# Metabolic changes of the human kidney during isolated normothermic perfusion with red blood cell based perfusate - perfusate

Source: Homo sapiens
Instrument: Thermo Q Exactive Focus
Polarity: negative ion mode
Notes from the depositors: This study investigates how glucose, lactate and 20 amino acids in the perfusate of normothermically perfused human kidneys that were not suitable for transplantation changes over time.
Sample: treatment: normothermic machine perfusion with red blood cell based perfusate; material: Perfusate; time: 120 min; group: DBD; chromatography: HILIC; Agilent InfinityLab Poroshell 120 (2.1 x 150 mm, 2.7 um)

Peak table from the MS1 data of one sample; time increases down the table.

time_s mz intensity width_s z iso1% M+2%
706 615.868 1.4e5 2 - - -
706 907.850 1.5e5 10 - - -
706 548.844 2.1e5 9 - - -
706 201.412 1.9e5 3 - - -
707 791.827 2.5e5 4 - - -
707 802.799 1.9e5 8 - - -
707 70.419 1.4e5 13 - - -
707 142.020 1.1e5 3 - - -
707 820.371 1.4e5 3 - - -
707 625.855 2.6e5 3 - - -
707 205.034 1.8e5 13 - - -
707 315.040 1.1e5 3 - - -
707 388.867 1.8e5 8 - - -
707 252.943 1.3e5 3 - - -
707 348.864 1.2e5 7 - - -
708 467.046 2.6e5 12 - - -
708 177.964 2.4e5 3 - - -
708 353.927 2.3e5 10 - - -
708 201.026 1.9e5 19 - - -
708 394.836 2.1e5 16 - - -
708 889.793 1.9e5 8 - - -
708 165.040 1.3e5 6 - - -
708 758.764 1.1e5 4 - - -
708 643.324 1.1e5 2 - - -
708 86.974 2.4e5 3 - - -
708 537.872 9.8e4 3 - - -
708 995.830 9.1e4 2 - - -
709 313.355 1.4e5 2 - - -
709 935.892 1.3e5 12 - - -
709 199.957 2.2e5 9 - - -
709 731.892 2.0e5 4 - - -
709 465.357 1.2e5 3 - - -
709 642.824 1.1e5 3 - - -
710 186.929 1.8e5 2 - - -
710 252.944 1.7e5 6 - - -
710 105.019 1.7e5 4 - - -
710 714.817 2.2e5 1 - - -
710 568.839 1.9e5 11 - - -
710 256.871 1.3e5 8 - - -
710 579.795 1.0e5 3 - - -
711 276.879 1.6e5 16 - - -
711 584.798 1.5e5 14 - - -
711 270.908 9.0e4 4 - - -
711 201.412 2.3e5 19 - - -
711 111.008 1.7e5 8 - - -
711 149.009 1.1e5 7 - - -
711 394.872 1.1e5 5 - - -
712 351.090 2.4e5 3 - - -
712 177.964 2.0e5 6 - - -
712 76.979 2.2e5 7 - - -
712 496.025 1.5e5 9 - - -
712 292.086 6.9e4 3 - - -
713 186.929 1.6e5 12 - - -
713 115.076 8.5e4 2 - - -
713 342.938 1.8e5 7 - - -
713 128.035 1.4e5 7 - - -
713 165.951 1.2e5 3 - - -
713 284.267 1.8e5 9 - - -
713 268.938 1.6e5 9 - - -
713 294.890 8.8e4 3 - - -
714 366.044 8.9e4 10 - - -
715 156.895 2.5e5 2 - - -
715 276.886 8.0e4 4 - - -
715 360.957 8.3e4 5 - - -
715 324.936 6.9e4 3 - - -
715 193.911 1.5e5 8 - - -
715 306.376 1.0e5 2 - - -
715 162.982 8.8e4 35 - - -
716 348.816 9.9e4 16 - - -
716 584.799 5.5e4 4 - - -
716 174.905 1.8e5 5 - - -
716 116.071 8.3e4 19 - - -
716 123.902 5.8e4 2 - - -
716 350.741 2.1e5 3 - - -
716 162.893 1.6e5 8 - - -
716 217.003 1.0e5 4 - - -
716 801.816 1.0e5 3 - - -
716 161.046 9.8e4 12 - - -
716 87.045 6.9e4 6 - - -
716 802.800 6.1e4 2 - - -
716 79.966 5.3e4 9 - - -
717 165.951 1.3e5 17 - - -
717 819.870 8.1e4 3 - - -
717 727.791 5.1e4 2 - - -
717 359.109 4.3e4 2 - - -
717 167.057 1.2e5 33 - - -
717 452.843 6.2e4 5 - - -
717 149.072 4.8e4 3 - - -
717 117.004 1.2e5 47 - - -
717 160.892 1.1e5 4 - - -
717 679.123 8.3e4 3 - - -
717 465.041 8.2e4 8 - - -
717 378.912 6.4e4 6 - - -
717 96.960 5.7e4 8 - - -
718 160.893 8.1e4 3 - - -
718 373.905 5.1e4 2 - - -
718 258.944 4.7e4 3 - - -
718 124.040 6.3e4 25 - - -
719 156.894 1.9e5 2 - - -
719 196.895 1.1e5 14 - - -
719 168.050 8.8e4 3 - - -
719 175.005 1.6e5 16 - - -
719 585.973 5.5e4 3 - - -
719 360.957 8.8e4 5 - - -
719 276.886 7.1e4 2 - - -
719 125.900 4.6e4 3 - - -
720 306.376 1.5e5 5 - - -
720 484.025 4.7e4 10 - - -
720 612.757 4.4e4 8 - - -
720 156.895 1.5e5 8 - - -
720 76.979 1.4e5 9 - - -
720 270.908 7.2e4 6 - - -
721 351.092 1.4e5 3 - - -
721 187.107 7.2e4 4 - - -
721 315.254 5.5e4 3 - - -
721 394.872 5.2e4 6 - - -
721 175.007 1.7e5 2 - - -
721 199.171 6.5e4 3 - - -
721 194.410 1.2e5 3 - - -
722 897.782 7.4e4 7 - - -
722 168.050 6.4e4 3 - - -
722 311.352 4.4e4 7 - - -
722 111.020 4.4e4 4 - - -
722 115.007 2.4e5 1 - - -
722 160.893 4.8e4 3 - - -
722 374.907 4.0e4 5 - - -
722 157.005 8.7e4 4 - - -
722 809.805 8.2e4 6 - - -
722 313.355 6.3e4 4 - - -
722 394.858 5.0e4 5 - - -
722 306.875 1.5e5 17 - - -
722 241.217 5.8e4 3 - - -
722 149.072 4.2e4 3 - - -
722 254.371 4.1e4 3 - - -
723 907.348 6.0e4 2 - - -
723 128.951 4.6e4 19 - - -
723 428.102 4.6e4 7 - - -
724 76.979 8.8e4 2 - - -
724 138.020 5.4e4 27 - - -
724 393.856 9.6e4 10 - - -
724 633.843 8.7e4 3 - - -
724 182.093 8.0e4 3 - - -
724 258.944 5.6e4 2 - - -
724 236.971 5.3e4 6 - - -
724 828.781 4.6e4 12 - - -
724 430.833 4.4e4 2 - - -
724 274.938 4.1e4 3 - - -
724 134.894 3.3e4 8 - - -
724 85.999 2.9e4 5 - - -
724 307.876 1.7e5 12 1 23 -
724 797.888 5.6e4 10 - - -
724 545.861 5.2e4 4 - - -
724 272.063 4.7e4 3 - - -
724 96.976 4.6e4 3 - - -
724 123.989 3.9e4 23 - - -
725 174.907 1.6e5 10 - - -
725 205.159 6.5e4 2 - - -
725 838.347 5.0e4 3 - - -
725 113.024 3.5e4 2 - - -
725 486.853 6.5e4 5 - - -
725 83.033 3.1e4 19 - - -
725 414.980 1.3e5 9 - - -
726 175.007 1.1e5 6 - - -
726 79.957 3.9e4 3 - - -
726 115.007 2.4e5 2 - - -
726 86.974 4.8e4 8 - - -
726 187.107 9.4e4 25 - - -
726 233.880 4.9e4 2 - - -
726 315.253 3.8e4 4 - - -
727 721.824 9.3e4 10 - - -
727 175.012 7.6e4 2 - - -
727 119.001 5.3e4 9 - - -
727 182.093 9.0e4 5 - - -
727 916.761 7.3e4 9 - - -
727 565.843 6.9e4 9 - - -
727 740.801 2.0e5 10 - - -
727 111.000 7.0e4 12 - - -
727 172.958 6.7e4 2 - - -
727 276.886 6.1e4 9 - - -
727 446.027 4.5e4 4 - - -
727 476.857 2.8e4 3 - - -
728 140.011 1.6e5 5 - - -
728 217.003 7.5e4 32 - - -
728 652.821 6.3e4 13 - - -
728 157.044 5.7e4 7 - - -
728 584.976 4.1e4 5 - - -
728 389.880 1.4e5 15 - - -
728 168.050 8.8e4 25 - - -
728 254.370 6.2e4 14 - - -
728 671.799 4.8e4 10 - - -
728 153.991 3.8e4 4 - - -
728 288.083 3.7e4 13 - - -
728 566.839 1.3e5 15 - - -
728 350.744 7.2e4 6 - - -
728 327.839 5.3e4 8 - - -
729 621.929 6.0e4 16 - - -
729 125.900 4.6e4 6 - - -
729 79.957 4.5e4 3 - - -
729 151.040 2.8e4 6 - - -
729 140.011 1.9e5 8 - - -
729 172.958 6.6e4 5 - - -
729 759.779 6.0e4 4 - - -
729 160.968 5.6e4 4 - - -
729 501.000 5.5e4 14 - - -
729 199.957 5.0e4 2 - - -
729 248.973 5.0e4 18 - - -
729 309.900 4.7e4 16 - - -
730 213.916 2.1e5 17 - - -
730 430.298 5.1e4 13 - - -
730 79.957 4.3e4 2 - - -
730 194.410 9.9e4 15 - - -
730 111.947 5.9e4 9 - - -
730 85.999 4.4e4 9 - - -
730 406.876 3.1e4 12 - - -
730 119.000 4.6e4 5 - - -
730 465.068 3.6e4 2 - - -
731 342.316 7.2e4 14 - - -
731 276.972 7.2e4 8 - - -
731 452.936 4.3e4 9 - - -
731 640.750 8.9e4 8 - - -
731 234.379 6.2e4 5 - - -
731 604.794 5.8e4 8 - - -
731 445.794 2.9e4 3 - - -
731 311.893 8.3e4 11 - - -
731 501.995 6.9e4 12 - - -
731 675.960 6.3e4 15 - - -
731 274.938 4.3e4 13 - - -
731 455.080 4.1e4 9 - - -
731 167.984 3.6e4 8 - - -
731 119.070 3.5e4 4 - - -
731 816.711 3.5e4 8 - - -
731 313.355 3.4e4 2 - - -
731 154.966 3.4e4 2 - - -
731 113.024 3.2e4 7 - - -
732 182.093 6.8e4 3 - - -
732 444.796 4.1e4 13 - - -
732 394.872 3.5e4 2 - - -
732 555.153 3.4e4 4 - - -
732 119.976 3.2e4 9 - - -
732 276.886 5.0e4 7 - - -
732 147.066 4.4e4 5 - - -
733 144.973 3.8e4 7 - - -
733 75.009 3.6e4 15 - - -
733 79.957 4.5e4 2 - - -
733 212.829 3.9e4 3 - - -
733 161.071 4.0e4 2 - - -
733 678.706 3.6e4 6 - - -
733 130.060 2.8e4 3 - - -
734 481.987 7.4e4 12 - - -
734 344.319 6.6e4 8 - - -
734 386.034 6.4e4 13 - - -
734 90.028 5.3e4 7 - - -
734 264.961 5.0e4 16 - - -
734 125.900 4.3e4 7 - - -
734 157.043 7.2e4 9 - - -
734 296.873 5.2e4 14 - - -
734 253.216 3.8e4 4 - - -
734 464.787 2.2e5 11 - - -
734 428.830 1.7e5 12 - - -
734 778.756 8.7e4 12 - - -
734 129.092 7.4e4 8 - - -
734 466.786 6.2e4 10 - - -
734 76.979 5.3e4 4 - - -
734 370.865 3.6e4 7 - - -
734 315.254 3.2e4 2 - - -
734 139.080 2.9e4 7 - - -
735 408.866 1.1e5 11 - - -
735 194.946 9.0e4 17 - - -
735 258.918 7.9e4 11 - - -
735 410.845 5.5e4 12 - - -
735 111.020 5.2e4 17 - - -
735 171.006 5.1e4 10 - - -
735 385.057 3.8e4 4 - - -
735 290.889 2.1e5 14 - - -
735 274.931 2.0e5 16 - - -
735 273.937 1.3e5 16 - - -
735 348.845 7.4e4 10 - - -
735 199.957 5.4e4 8 - - -
735 134.894 4.8e4 3 - - -
735 186.077 4.7e4 5 - - -
735 350.745 4.1e4 7 - - -
735 248.889 4.0e4 3 - - -
735 583.818 3.9e4 9 - - -
735 137.035 3.1e4 4 - - -
735 154.966 4.0e4 7 - - -
735 537.952 3.1e4 5 - - -
735 113.024 3.0e4 3 - - -
735 116.978 2.9e4 9 - - -
736 346.855 8.9e4 12 - - -
736 182.093 7.2e4 4 - - -
736 176.935 5.7e4 3 - - -
736 597.973 4.1e4 11 - - -
736 163.024 3.9e4 5 - - -
736 161.108 3.9e4 2 - - -
736 384.055 1.9e5 16 - - -
736 250.868 1.3e5 12 - - -
736 160.949 1.2e5 13 - - -
736 312.868 1.0e5 11 - - -
736 95.986 4.1e4 14 - - -
736 352.943 3.7e4 8 - - -
736 386.052 3.2e4 9 - - -
737 192.957 2.4e5 15 - - -
737 174.891 2.0e5 2 - - -
737 212.957 1.2e5 11 - - -
737 116.959 7.9e4 9 - - -
737 349.098 7.2e4 3 - - -
737 160.968 6.3e4 4 - - -
737 294.902 4.4e4 9 - - -
737 149.109 2.8e4 6 - - -
737 214.916 1.9e5 17 - - -
737 139.975 1.2e5 14 - - -
737 445.079 8.8e4 14 - - -
737 174.012 7.2e4 20 - - -
737 205.159 5.3e4 9 - - -
737 281.248 4.7e4 22 - - -
737 79.957 4.1e4 4 - - -
737 290.934 4.0e4 6 - - -
737 236.861 3.9e4 4 - - -
737 398.913 3.1e4 3 - - -
737 90.010 3.0e4 6 - - -
737 139.994 6.8e4 14 - - -
737 234.378 3.9e4 4 - - -
737 229.001 3.1e4 4 - - -
738 216.853 6.2e4 6 - - -
738 139.000 4.3e4 6 - - -
738 123.022 1.0e5 29 - - -
738 156.012 4.1e4 19 - - -
738 662.732 4.1e4 5 - - -
738 482.032 4.0e4 11 - - -
738 159.992 1.0e5 17 - - -
738 446.073 7.7e4 8 - - -
738 182.094 6.5e4 4 - - -
738 125.900 3.8e4 5 - - -
738 310.934 3.6e4 2 - - -
739 103.003 8.6e4 19 - - -
739 272.063 5.3e4 23 - - -
739 343.820 5.0e4 11 - - -
739 762.782 4.2e4 3 - - -
739 117.056 3.7e4 4 - - -
739 88.012 3.2e4 5 - - -
739 393.857 2.9e4 4 - - -
739 140.971 8.3e4 2 - - -
739 315.254 3.8e4 4 - - -
739 343.322 3.0e4 3 - - -
739 76.979 7.6e4 7 - - -
739 250.144 5.9e4 20 - - -
740 207.014 5.8e4 5 - - -
740 236.971 4.4e4 3 - - -
740 111.009 9.1e4 6 - - -
740 624.777 6.4e4 5 - - -
740 344.818 4.6e4 4 - - -
740 330.882 1.1e5 7 - - -
740 172.088 4.2e4 3 - - -
740 145.050 3.3e4 5 - - -
740 79.957 3.0e4 3 - - -
741 392.892 1.9e5 7 - - -
741 190.035 7.4e4 2 - - -
741 646.757 7.0e4 4 - - -
741 209.030 6.7e4 5 - - -
741 236.918 6.2e4 4 - - -
741 158.046 6.1e4 11 - - -
741 125.900 5.7e4 2 - - -
741 220.887 5.4e4 3 - - -
741 450.812 5.3e4 4 - - -
741 668.740 5.0e4 5 - - -
741 521.981 4.7e4 5 - - -
741 290.861 4.5e4 3 - - -
741 270.061 4.0e4 1 - - -
741 334.850 4.0e4 2 - - -
741 586.822 2.0e5 6 - - -
741 177.040 2.0e5 5 - - -
741 332.871 1.7e5 6 - - -
741 205.035 1.5e5 4 - - -
741 296.894 1.3e5 6 - - -
741 608.803 1.1e5 6 - - -
741 240.973 1.1e5 9 - - -
741 466.058 9.0e4 12 - - -
741 76.979 7.1e4 2 - - -
741 221.104 3.8e4 4 - - -
741 139.080 3.2e4 5 - - -
741 234.894 2.3e5 6 - - -
741 149.009 1.1e5 3 - - -
741 163.024 1.0e5 4 - - -
741 252.905 9.7e4 7 - - -
741 659.986 5.6e4 8 - - -
741 151.040 3.9e4 6 - - -
741 113.024 3.0e4 2 - - -
742 414.874 8.3e4 5 - - -
742 247.990 7.9e4 2 - - -
742 115.003 5.4e4 32 - - -
742 132.030 4.7e4 3 - - -
742 122.033 4.6e4 5 - - -
742 122.024 3.9e4 5 - - -
742 162.977 3.4e4 2 - - -
742 612.820 3.0e4 2 - - -
742 161.045 2.3e5 5 - - -
742 162.041 1.4e5 2 - - -
742 241.012 7.5e4 1 - - -
742 132.868 7.1e4 15 - - -
742 232.915 6.7e4 2 - - -
